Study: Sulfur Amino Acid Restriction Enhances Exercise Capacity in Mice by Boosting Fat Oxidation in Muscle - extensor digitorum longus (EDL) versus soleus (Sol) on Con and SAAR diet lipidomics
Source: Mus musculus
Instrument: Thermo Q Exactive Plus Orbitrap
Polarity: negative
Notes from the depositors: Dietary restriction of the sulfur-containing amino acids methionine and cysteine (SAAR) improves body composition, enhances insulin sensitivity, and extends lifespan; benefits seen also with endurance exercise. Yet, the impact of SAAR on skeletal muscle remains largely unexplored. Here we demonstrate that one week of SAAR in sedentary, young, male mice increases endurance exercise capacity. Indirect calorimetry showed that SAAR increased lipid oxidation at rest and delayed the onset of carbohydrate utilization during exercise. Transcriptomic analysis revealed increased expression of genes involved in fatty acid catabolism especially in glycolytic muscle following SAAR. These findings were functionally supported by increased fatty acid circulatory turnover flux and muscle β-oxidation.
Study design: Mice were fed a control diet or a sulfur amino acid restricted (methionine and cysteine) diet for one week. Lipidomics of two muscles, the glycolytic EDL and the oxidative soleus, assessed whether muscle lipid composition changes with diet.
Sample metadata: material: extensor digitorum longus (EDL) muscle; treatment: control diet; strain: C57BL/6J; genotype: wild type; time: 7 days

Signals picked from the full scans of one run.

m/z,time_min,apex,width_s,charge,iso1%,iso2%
832.645,16.36,7.9e5,8,1,47,42
846.601,16.36,2.5e5,8,1,51,-
938.692,16.36,1.9e5,8,1,69,-
313.218,16.36,1.8e5,11,-,-,-
763.513,16.36,1.5e5,20,-,-,-
636.595,16.36,1.4e5,8,-,-,-
696.549,16.38,3.6e5,10,-,-,-
859.662,16.38,2.4e5,8,1,69,-
796.667,16.38,1.4e5,8,1,61,-
877.784,16.38,1.1e5,8,-,-,-
700.519,16.41,9.1e5,8,-,-,-
699.522,16.41,2.7e5,11,-,-,-
882.706,16.41,2.0e5,10,1,54,-
872.616,16.41,1.9e5,8,-,-,-
822.603,16.41,1.7e5,8,-,-,-
703.697,16.41,1.5e5,20,-,-,-
814.676,16.41,1.2e5,8,-,-,-
773.739,16.41,1.0e5,36,-,-,-
931.662,16.43,3.7e5,8,1,59,44
799.662,16.43,3.4e5,8,1,56,-
656.511,16.43,2.4e5,20,-,-,-
299.202,16.43,2.1e5,15,-,-,-
731.580,16.43,1.8e5,8,-,-,-
521.437,16.43,1.2e5,8,-,-,-
618.583,16.43,1.1e5,11,-,-,-
747.723,16.45,5.0e5,10,1,58,-
533.530,16.45,2.7e5,10,1,34,-
848.617,16.45,1.9e5,11,-,-,-
850.755,16.45,1.3e5,15,-,-,-
986.658,16.48,1.7e5,8,1,87,-
659.481,16.48,1.6e5,8,-,-,-
953.731,16.48,1.2e5,15,-,-,-
681.581,16.50,7.8e5,11,1,50,19
852.669,16.50,5.0e5,14,1,57,19
657.580,16.50,4.0e5,8,1,39,-
899.722,16.50,3.1e5,11,-,-,-
630.560,16.50,2.6e5,11,1,52,-
625.438,16.50,1.6e5,11,-,-,-
908.681,16.50,1.4e5,7,-,-,-
959.723,16.50,1.3e5,22,-,-,-
916.709,16.50,1.3e5,8,1,59,-
966.692,16.50,1.1e5,7,-,-,-
831.557,16.50,1.0e5,7,-,-,-
680.577,16.52,7.4e5,7,-,-,-
773.588,16.52,3.6e5,8,1,42,-
787.755,16.52,2.7e5,13,1,65,-
698.632,16.52,2.5e5,13,-,-,-
872.681,16.52,2.5e5,10,-,-,-
687.666,16.52,2.1e5,8,-,-,-
557.437,16.52,1.5e5,22,-,-,-
971.671,16.52,1.4e5,18,1,57,-
674.588,16.52,1.1e5,8,-,-,-
690.606,16.52,1.0e5,8,-,-,-
944.658,16.55,4.0e5,13,1,54,40
644.598,16.55,3.8e5,11,1,48,-
723.561,16.55,2.9e5,11,1,53,-
726.535,16.55,2.2e5,11,-,-,-
912.715,16.55,2.1e5,13,1,52,-
845.797,16.55,1.1e5,14,-,-,-
682.528,16.55,1.1e5,7,-,-,-
742.333,16.57,8.3e5,13,1,34,41
655.508,16.57,4.2e5,11,-,-,-
724.644,16.57,2.7e5,6,1,68,-
501.431,16.57,2.1e5,8,1,35,-
979.744,16.57,2.1e5,20,1,70,-
730.528,16.57,2.0e5,8,1,44,-
657.510,16.57,1.4e5,20,-,-,-
920.613,16.57,1.1e5,10,-,-,-
654.579,16.59,7.3e5,11,1,44,12
571.453,16.59,5.2e5,32,1,47,-
627.561,16.59,4.3e5,11,1,43,36
703.508,16.59,3.5e5,6,-,-,-
771.560,16.59,2.1e5,8,-,-,-
763.513,16.59,1.5e5,60,-,-,-
789.627,16.59,1.2e5,11,-,-,-
705.509,16.59,1.1e5,6,-,-,-
591.576,16.59,1.1e5,32,-,-,-
709.541,16.62,4.3e5,10,1,47,-
669.580,16.62,2.9e5,11,-,-,-
642.561,16.62,1.9e5,8,-,-,-
641.537,16.62,1.9e5,13,-,-,-
761.738,16.62,1.3e5,7,-,-,-
715.698,16.62,1.0e5,10,-,-,-
679.510,16.64,6.6e5,8,1,51,34
747.560,16.64,4.3e5,8,1,49,-
780.709,16.64,1.9e5,10,1,44,-
257.819,16.64,1.2e5,32,-,-,-
914.691,16.64,1.1e5,18,-,-,-
685.542,16.66,8.4e5,10,1,51,11
753.566,16.66,3.6e5,7,1,65,-
706.528,16.66,3.1e5,11,1,46,-
750.534,16.66,2.2e5,8,-,-,-
689.538,16.66,1.6e5,8,-,-,-
981.872,16.66,1.3e5,14,1,59,-
547.546,16.66,1.3e5,13,-,-,-
696.597,16.66,1.2e5,11,-,-,-
817.801,16.66,1.0e5,22,1,72,-
876.726,16.69,7.4e5,11,1,33,-
928.662,16.69,2.8e5,10,1,60,42
782.609,16.69,2.2e5,15,1,62,-
970.666,16.69,2.0e5,7,-,-,-
857.692,16.69,1.1e5,8,-,-,-
563.540,16.69,1.1e5,38,-,-,-
683.598,16.69,1.1e5,8,-,-,-
566.552,16.71,8.0e5,10,1,39,-
836.681,16.71,3.8e5,8,1,57,-
878.641,16.71,1.9e5,10,1,62,52
984.687,16.71,1.5e5,11,-,-,-
971.722,16.71,1.5e5,8,-,-,-
829.696,16.73,2.9e5,10,-,-,-
695.595,16.73,2.9e5,14,-,-,-
896.721,16.73,1.9e5,10,1,60,-
830.608,16.73,1.2e5,10,1,64,-
906.662,16.73,1.0e5,18,-,-,-
735.697,16.76,2.5e5,11,1,48,-
668.578,16.76,2.1e5,14,-,-,-
667.553,16.76,2.1e5,11,-,-,-
760.298,16.76,1.2e5,27,-,-,-
887.725,16.78,6.3e5,8,-,-,-
565.521,16.78,5.1e5,28,1,37,-
738.662,16.78,2.2e5,10,-,-,-
935.719,16.78,1.5e5,18,1,54,-
632.597,16.78,1.1e5,8,-,-,-
876.669,16.80,4.3e5,8,1,51,32
731.729,16.80,1.4e5,10,-,-,-
668.622,16.80,1.1e5,6,-,-,-
711.556,16.80,1.1e5,11,-,-,-
900.715,16.83,7.7e5,10,1,61,15
800.618,16.83,7.2e5,10,1,48,-
595.578,16.83,3.4e5,10,1,40,-
712.647,16.83,2.4e5,15,1,37,-
840.690,16.83,2.0e5,10,1,57,-
915.694,16.83,1.9e5,22,-,-,-
808.624,16.83,1.1e5,24,-,-,-
537.489,16.85,2.0e5,11,1,39,-
706.572,16.87,6.3e5,7,-,-,-
638.610,16.87,4.4e5,10,-,-,-
826.634,16.87,3.9e5,11,1,52,-
611.527,16.87,3.6e5,10,1,50,-
847.813,16.87,1.1e5,32,-,-,-
742.664,16.87,1.1e5,22,-,-,-
848.676,16.90,7.2e5,8,1,60,-
874.726,16.90,2.9e5,10,-,-,-
893.664,16.90,2.0e5,25,1,75,-
758.647,16.90,1.1e5,14,-,-,-
833.796,16.90,1.0e5,18,-,-,-
928.702,16.92,5.8e5,22,1,64,-
780.581,16.92,4.1e5,10,1,69,27
521.530,16.92,3.6e5,52,-,-,-
666.605,16.92,2.5e5,11,-,-,-
961.736,16.92,2.4e5,25,1,64,-
734.594,16.92,1.4e5,8,-,-,-
876.842,16.92,1.3e5,8,-,-,-
955.724,16.92,1.2e5,7,-,-,-
702.536,16.92,1.2e5,10,-,-,-
904.657,16.92,1.1e5,6,-,-,-
977.729,16.92,1.0e5,28,-,-,-
703.591,16.94,1.6e5,28,1,58,-
904.869,16.94,1.4e5,8,-,-,-
806.597,16.97,7.8e5,10,1,63,19
631.508,16.97,3.0e5,11,1,35,32
699.559,16.97,2.5e5,10,1,51,-
640.634,16.97,1.1e5,22,-,-,-
549.562,16.99,7.3e5,39,1,41,9
529.463,16.99,7.3e5,10,1,45,-
884.720,16.99,4.6e5,10,1,62,-
916.701,16.99,3.9e5,11,-,-,-
902.855,16.99,3.1e5,8,1,46,-
892.696,16.99,2.9e5,18,-,-,-
786.629,16.99,2.3e5,11,-,-,-
449.436,16.99,2.3e5,14,-,-,-
860.674,16.99,2.2e5,10,1,50,-
930.888,16.99,2.1e5,10,-,-,-
749.589,16.99,2.0e5,8,1,73,-
732.634,16.99,1.6e5,7,-,-,-
706.046,16.99,1.5e5,7,-,-,-
522.534,16.99,1.4e5,46,-,-,-
958.792,16.99,1.3e5,8,1,77,-
972.805,16.99,1.1e5,7,1,89,-
727.571,16.99,1.0e5,8,-,-,-
637.542,17.01,4.4e5,10,1,40,-
664.626,17.01,1.8e5,10,-,-,-
981.770,17.01,1.2e5,122,-,-,-
789.770,17.04,3.0e5,11,1,62,-
941.710,17.04,2.7e5,15,1,66,-
735.397,17.04,1.3e5,8,-,-,-
850.633,17.04,1.3e5,8,-,-,-
747.980,17.04,1.2e5,36,-,-,-
987.750,17.08,1.8e5,24,1,63,-
657.524,17.08,1.6e5,11,1,68,-
914.731,17.11,5.6e5,10,1,54,19
731.584,17.11,3.2e5,10,1,54,-
890.685,17.11,2.6e5,10,-,-,-
829.802,17.11,2.5e5,11,1,49,-
559.453,17.11,2.1e5,20,1,45,-
690.643,17.11,2.1e5,10,1,51,-
639.632,17.11,2.0e5,42,-,-,-
901.741,17.11,1.7e5,10,1,62,-
752.676,17.11,1.7e5,11,1,41,-
723.480,17.11,1.5e5,31,2,95,-
